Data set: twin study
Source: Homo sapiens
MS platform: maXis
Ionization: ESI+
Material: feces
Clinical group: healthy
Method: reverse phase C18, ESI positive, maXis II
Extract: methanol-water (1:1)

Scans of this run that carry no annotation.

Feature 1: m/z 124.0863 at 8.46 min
mz: [107.062, 124.087]
rel: [2, 100]

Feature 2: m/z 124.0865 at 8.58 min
mz: [83.066, 124.087]
rel: [2, 100]

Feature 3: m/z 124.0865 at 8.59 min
mz: [83.061, 124.087]
rel: [2, 100]

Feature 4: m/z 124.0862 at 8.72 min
mz: [115.961, 124.086]
rel: [2, 100]

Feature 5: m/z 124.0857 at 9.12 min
mz: [83.059, 84.061, 106.904, 124.085]
rel: [4, 2, 3, 100]

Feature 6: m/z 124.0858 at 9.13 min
mz: [106.014, 124.086]
rel: [1, 100]

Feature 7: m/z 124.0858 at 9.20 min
mz: [83.058, 107.064, 124.086]
rel: [6, 2, 100]

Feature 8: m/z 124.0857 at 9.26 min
mz: [82.071, 96.082, 124.086]
rel: [2, 2, 100]

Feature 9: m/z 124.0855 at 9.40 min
mz: [83.059, 84.042, 124.087]
rel: [3, 1, 100]

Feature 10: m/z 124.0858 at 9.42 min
mz: [97.065, 119.004, 124.086]
rel: [3, 3, 100]

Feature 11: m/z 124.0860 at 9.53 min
mz: [123.065, 123.091, 124.034, 124.087]
rel: [3, 22, 13, 100]

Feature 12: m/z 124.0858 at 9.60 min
mz: [83.060, 107.058, 124.087]
rel: [3, 3, 100]

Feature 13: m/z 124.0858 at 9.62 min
mz: [83.059, 124.086]
rel: [2, 100]

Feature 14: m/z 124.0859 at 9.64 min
mz: [83.056, 124.086]
rel: [2, 100]

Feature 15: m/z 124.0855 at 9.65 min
mz: [83.058, 84.037, 107.059, 124.085]
rel: [6, 4, 13, 100]

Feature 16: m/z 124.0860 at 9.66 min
mz: [81.068, 83.066, 124.085]
rel: [3, 4, 100]

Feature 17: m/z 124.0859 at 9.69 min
mz: [83.056, 124.087]
rel: [7, 100]

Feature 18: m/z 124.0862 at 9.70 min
mz: [84.057, 124.086]
rel: [3, 100]

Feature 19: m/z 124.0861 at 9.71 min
mz: [83.061, 84.043, 124.085]
rel: [9, 3, 100]

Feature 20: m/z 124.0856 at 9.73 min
mz: [83.060, 124.086]
rel: [4, 100]

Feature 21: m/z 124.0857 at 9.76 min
mz: [83.059, 107.057, 124.086]
rel: [4, 5, 100]

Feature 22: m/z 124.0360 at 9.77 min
mz: [83.059, 124.036]
rel: [47, 100]

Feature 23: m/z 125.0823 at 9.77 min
mz: [83.059, 125.084]
rel: [27, 100]

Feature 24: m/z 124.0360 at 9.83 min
mz: [83.063, 124.034]
rel: [49, 100]

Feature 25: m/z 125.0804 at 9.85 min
mz: [83.060]
rel: [100]

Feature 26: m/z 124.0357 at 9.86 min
mz: [83.057, 84.040, 112.038, 124.033]
rel: [33, 50, 31, 100]

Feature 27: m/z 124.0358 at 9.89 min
mz: [97.073, 124.036]
rel: [30, 100]

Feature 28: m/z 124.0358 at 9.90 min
mz: [79.054, 83.062, 96.044, 124.034]
rel: [22, 24, 23, 100]

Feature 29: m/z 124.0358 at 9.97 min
mz: [123.092, 124.041, 124.085]
rel: [8, 28, 100]

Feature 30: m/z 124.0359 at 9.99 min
mz: [82.064, 107.047, 122.038, 124.037]
rel: [15, 18, 18, 100]
